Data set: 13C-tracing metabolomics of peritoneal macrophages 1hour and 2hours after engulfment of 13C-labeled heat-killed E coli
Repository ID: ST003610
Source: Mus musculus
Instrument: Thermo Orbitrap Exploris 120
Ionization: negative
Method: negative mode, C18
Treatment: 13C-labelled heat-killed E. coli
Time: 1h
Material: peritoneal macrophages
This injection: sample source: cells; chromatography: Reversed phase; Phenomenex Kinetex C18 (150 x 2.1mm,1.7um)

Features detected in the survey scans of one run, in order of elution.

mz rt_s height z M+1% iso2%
345.283 134 2.0e5 - - -
373.278 134 1.6e5 - - -
421.299 134 1.5e5 - - -
782.497 135 6.2e5 1 32 -
509.261 135 6.0e5 - - -
839.564 135 6.0e5 - - -
758.498 135 4.9e5 1 64 -
539.326 135 4.6e5 - - -
481.302 135 4.6e5 - - -
393.312 135 3.2e5 - - -
814.559 135 2.6e5 - - -
525.310 135 2.4e5 - - -
724.528 135 2.3e5 - - -
495.300 135 2.2e5 - - -
773.633 135 2.1e5 - - -
351.194 135 2.1e5 - - -
257.212 135 2.0e5 - - -
592.866 135 1.5e5 - - -
363.275 135 1.5e5 - - -
686.468 135 1.2e5 - - -
412.172 135 6.1e5 - - -
739.534 135 5.7e5 1 56 -
353.210 135 3.4e5 - - -
794.530 135 2.8e5 - - -
390.276 135 2.6e5 - - -
369.267 135 2.6e5 - - -
785.516 135 2.5e5 - - -
365.204 135 2.3e5 - - -
793.558 135 2.3e5 - - -
93.021 135 1.9e5 - - -
138.890 135 1.8e5 - - -
379.297 135 1.8e5 - - -
341.196 135 1.0e5 - - -
319.228 135 4.7e5 - - -
166.994 135 3.5e5 - - -
197.155 135 3.1e5 - - -
93.824 135 2.9e5 - - -
493.188 135 2.1e5 - - -
129.056 135 1.5e5 - - -
527.450 135 1.3e5 - - -
221.155 135 4.5e5 - - -
469.293 135 4.3e5 - - -
479.118 135 4.1e5 - - -
341.270 135 3.7e5 - - -
680.973 135 2.0e5 - - -
572.329 135 1.6e5 - - -
820.498 135 1.6e5 - - -
595.371 135 1.5e5 - - -
700.529 135 1.3e5 - - -
91.317 135 1.1e5 - - -
598.370 136 2.8e5 - - -
599.507 136 1.4e5 - - -
768.547 136 3.6e5 - - -
369.268 136 3.4e5 - - -
409.262 136 2.2e5 - - -
729.563 136 2.2e5 - - -
613.033 136 2.2e5 - - -
844.490 136 2.2e5 - - -
614.563 136 1.9e5 - - -
429.244 136 1.5e5 - - -
430.215 136 1.5e5 - - -
241.217 136 1.4e5 - - -
375.311 136 5.9e5 - - -
808.513 136 3.1e5 - - -
418.344 136 3.0e5 - - -
372.294 136 2.4e5 - - -
746.513 136 1.9e5 - - -
845.634 136 1.5e5 - - -
588.988 136 1.1e5 - - -
611.384 137 6.2e5 - - -
842.591 137 4.6e5 - - -
378.302 137 2.4e5 - - -
678.451 137 2.1e5 - - -
475.382 137 2.0e5 - - -
824.580 137 1.9e5 - - -
80.002 137 1.7e5 - - -
160.038 137 1.7e5 - - -
469.283 137 6.7e5 - - -
389.288 137 5.1e5 - - -
491.360 137 3.7e5 - - -
611.329 137 3.6e5 - - -
813.546 137 3.3e5 - - -
413.231 137 2.9e5 - - -
422.150 137 2.7e5 - - -
88.004 137 2.3e5 - - -
435.164 137 2.4e5 - - -
285.244 137 2.0e5 - - -
791.542 137 2.0e5 - - -
266.151 137 1.9e5 - - -
492.192 137 1.6e5 - - -
221.121 137 5.5e5 - - -
843.518 137 4.4e5 1 57 -
423.112 137 4.1e5 - - -
365.249 137 3.6e5 - - -
564.250 137 2.7e5 - - -
161.022 137 1.7e5 - - -
83.025 138 2.7e5 - - -
655.456 138 1.5e5 - - -
437.128 138 5.3e5 - - -
233.155 138 4.9e5 - - -
375.278 138 4.6e5 - - -
784.513 138 4.4e5 - - -
793.502 138 4.4e5 - - -
369.267 138 3.1e5 - - -
165.019 138 3.1e5 - - -
413.084 138 2.9e5 - - -
592.364 138 2.4e5 - - -
686.973 138 1.9e5 - - -
775.548 138 1.9e5 - - -
382.263 138 1.7e5 - - -
298.156 138 1.7e5 - - -
472.258 138 1.3e5 - - -
780.519 138 1.3e5 - - -
411.234 138 5.3e5 - - -
585.528 138 4.2e5 - - -
471.264 138 3.5e5 - - -
65.014 138 2.8e5 - - -
816.532 138 2.5e5 - - -
409.291 138 2.3e5 - - -
284.268 138 1.7e5 - - -
461.349 138 1.7e5 - - -
66.010 138 2.1e5 - - -
843.988 138 1.8e5 - - -
72.993 138 1.6e5 - - -
647.465 138 1.4e5 - - -
421.156 138 1.4e5 - - -
93.021 139 1.7e5 - - -
717.528 139 1.4e5 - - -
425.071 139 2.7e5 - - -
701.539 139 2.3e5 - - -
698.471 139 2.3e5 - - -
283.228 139 2.2e5 - - -
561.438 139 2.2e5 - - -
89.024 139 2.2e5 - - -
711.980 139 1.4e5 - - -
423.074 139 6.1e5 - - -
761.561 139 1.5e5 - - -
417.208 139 1.4e5 - - -
528.310 139 1.1e5 - - -
452.278 140 5.8e5 - - -
97.328 140 5.4e5 - - -
604.959 140 5.0e5 - - -
375.310 140 4.5e5 - - -
128.010 140 4.4e5 - - -
389.335 140 4.0e5 - - -
606.956 140 3.4e5 - - -
455.277 140 3.1e5 - - -
367.245 140 2.7e5 - - -
769.502 140 2.6e5 - - -
90.059 140 1.2e5 - - -
94.981 140 2.6e5 - - -
94.925 140 1.6e5 - - -
723.497 140 1.2e5 - - -
417.172 140 5.1e5 - - -
790.538 140 3.8e5 - - -
907.534 140 3.7e5 - - -
365.279 140 3.7e5 - - -
779.517 140 3.1e5 - - -
844.607 140 2.3e5 - - -
307.205 140 2.1e5 - - -
749.532 140 1.5e5 - - -
475.382 140 1.4e5 - - -
78.919 140 5.6e5 - - -
837.548 140 4.7e5 - - -
537.383 140 4.0e5 - - -
381.241 140 3.2e5 - - -
551.363 140 2.9e5 - - -
345.174 140 2.8e5 - - -
340.203 140 2.3e5 - - -
419.169 140 2.1e5 - - -
91.317 140 1.9e5 - - -
343.995 140 1.9e5 - - -
453.281 140 1.8e5 - - -
138.890 140 1.7e5 - - -
822.579 140 1.7e5 - - -
468.234 140 1.6e5 - - -
702.542 140 1.4e5 - - -
404.140 140 1.3e5 - - -
752.550 140 1.2e5 - - -
173.046 140 1.1e5 - - -
345.168 141 6.1e5 - - -
762.508 141 3.6e5 - - -
588.466 141 3.6e5 - - -
793.502 141 3.1e5 - - -
700.484 141 3.0e5 - - -
612.386 141 2.5e5 - - -
429.245 141 1.6e5 - - -
467.276 141 1.6e5 - - -
439.256 141 1.6e5 - - -
780.592 141 1.4e5 - - -
248.973 141 1.1e5 - - -
596.348 141 1.5e5 - - -
832.966 141 1.3e5 - - -
140.986 141 1.1e5 - - -
201.957 141 4.5e5 - - -
845.534 141 4.2e5 1 41 -
471.274 141 1.8e5 - - -
149.995 141 1.3e5 - - -
87.009 141 3.0e5 - - -
613.560 141 2.7e5 - - -
